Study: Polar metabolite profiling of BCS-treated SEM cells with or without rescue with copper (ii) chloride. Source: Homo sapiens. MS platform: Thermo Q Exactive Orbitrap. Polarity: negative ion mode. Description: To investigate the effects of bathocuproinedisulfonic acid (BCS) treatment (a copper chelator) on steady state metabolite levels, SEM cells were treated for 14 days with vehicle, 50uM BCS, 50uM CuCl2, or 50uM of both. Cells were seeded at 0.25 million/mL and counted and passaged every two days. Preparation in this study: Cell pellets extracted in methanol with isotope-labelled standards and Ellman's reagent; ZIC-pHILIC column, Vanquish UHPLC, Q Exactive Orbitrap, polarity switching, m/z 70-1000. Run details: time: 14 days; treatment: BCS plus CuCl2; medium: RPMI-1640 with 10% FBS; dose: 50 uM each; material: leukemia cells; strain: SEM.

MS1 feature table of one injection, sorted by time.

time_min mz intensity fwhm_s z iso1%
10.36 159.066 1.0e5 54 - -
10.36 180.990 1.0e5 101 - -
10.36 84.009 9.5e4 23 - -
10.38 311.062 9.4e4 15 - -
10.38 231.051 7.1e5 11 - -
10.38 200.974 6.6e5 14 - -
10.38 407.028 4.8e5 26 1 17
10.38 321.026 3.9e5 11 1 14
10.38 247.031 3.3e5 12 - -
10.38 390.982 2.7e5 36 - -
10.38 367.089 2.0e5 23 1 19
10.38 335.062 1.9e5 33 - -
10.38 155.035 1.3e5 41 - -
10.38 492.950 1.2e5 9 1 13
10.38 145.008 1.1e5 9 - -
10.38 232.964 9.9e4 12 - -
10.38 378.998 9.5e4 8 - -
10.40 481.039 2.7e5 12 - -
10.40 453.994 2.7e5 9 1 16
10.41 154.981 1.2e6 14 - -
10.41 207.015 1.1e6 14 1 8
10.41 641.947 2.0e5 12 1 27
10.41 377.035 1.6e5 11 - -
10.41 201.982 1.5e5 24 - -
10.41 122.482 1.5e5 11 - -
10.41 137.036 1.1e5 36 - -
10.41 297.025 9.9e4 24 - -
10.41 245.983 9.5e4 6 - -
10.41 459.981 9.5e4 12 - -
10.43 279.015 1.2e5 17 - -
10.43 755.081 3.1e5 11 1 29
10.43 265.057 2.7e5 12 - -
10.43 166.996 2.7e5 12 - -
10.43 267.953 2.0e5 14 - -
10.43 142.999 1.7e5 14 - -
10.43 332.993 1.5e5 6 - -
10.43 145.020 1.5e5 6 - -
10.43 232.925 1.4e5 18 - -
10.43 514.932 1.3e5 9 - -
10.43 231.028 1.3e5 11 - -
10.43 394.992 9.8e4 9 - -
10.43 111.045 9.3e4 23 - -
10.45 228.997 2.1e5 9 - -
10.46 347.041 1.8e5 11 1 8
10.46 344.978 1.5e5 17 - -
10.46 124.988 1.0e5 17 - -
10.46 409.063 9.8e4 12 - -
10.48 127.004 8.8e5 30 - -
10.51 171.030 2.8e5 14 - -
10.51 258.921 1.6e5 15 - -
10.51 183.012 1.0e5 92 - -
10.54 172.958 8.7e5 29 - -
10.54 215.020 2.3e5 23 - -
10.54 242.031 1.9e5 17 - -
10.54 199.098 9.6e4 24 - -
10.59 391.089 4.6e5 12 1 15
10.59 409.099 3.5e5 12 1 18
10.59 154.947 2.6e5 32 - -
10.59 137.024 1.5e5 53 - -
10.59 359.062 1.3e5 23 - -
10.59 183.030 1.3e5 26 - -
10.59 228.051 1.3e5 30 - -
10.59 162.041 1.0e5 12 - -
10.61 241.031 1.8e5 14 - -
10.61 347.062 1.5e5 41 - -
10.61 295.885 4.9e5 24 1 10
10.61 182.010 4.8e5 18 - -
10.61 205.036 4.6e5 15 - -
10.61 149.024 3.3e5 17 - -
10.61 341.073 3.1e5 38 - -
10.61 227.020 2.7e5 12 - -
10.61 251.041 2.3e5 36 - -
10.61 319.067 2.0e5 9 - -
10.61 229.012 1.9e5 20 - -
10.61 453.090 1.4e5 27 - -
10.61 219.062 1.4e5 8 - -
10.61 200.986 1.2e5 15 - -
10.61 86.025 1.1e5 9 - -
10.61 272.041 9.7e4 7 - -
10.61 220.147 9.4e4 8 - -
10.63 379.069 1.5e5 9 - -
10.64 201.038 8.1e5 14 - -
10.64 458.903 6.6e5 18 1 15
10.64 247.046 6.1e5 11 1 9
10.64 235.046 5.9e5 11 1 10
10.64 361.007 4.7e5 10 - -
10.64 293.052 4.4e5 27 1 11
10.64 277.057 3.9e5 17 1 13
10.64 233.030 3.9e5 43 - -
10.64 397.080 3.2e5 8 1 14
10.64 261.025 3.0e5 13 - -
10.64 215.033 2.4e5 11 - -
10.64 349.078 2.2e5 21 1 22
10.64 307.067 2.0e5 12 - -
10.64 376.021 2.0e5 8 - -
10.64 159.030 2.0e5 12 - -
10.64 317.052 1.7e5 33 - -
10.64 185.046 1.5e5 18 - -
10.64 271.046 1.3e5 14 - -
10.64 143.035 1.3e5 41 - -
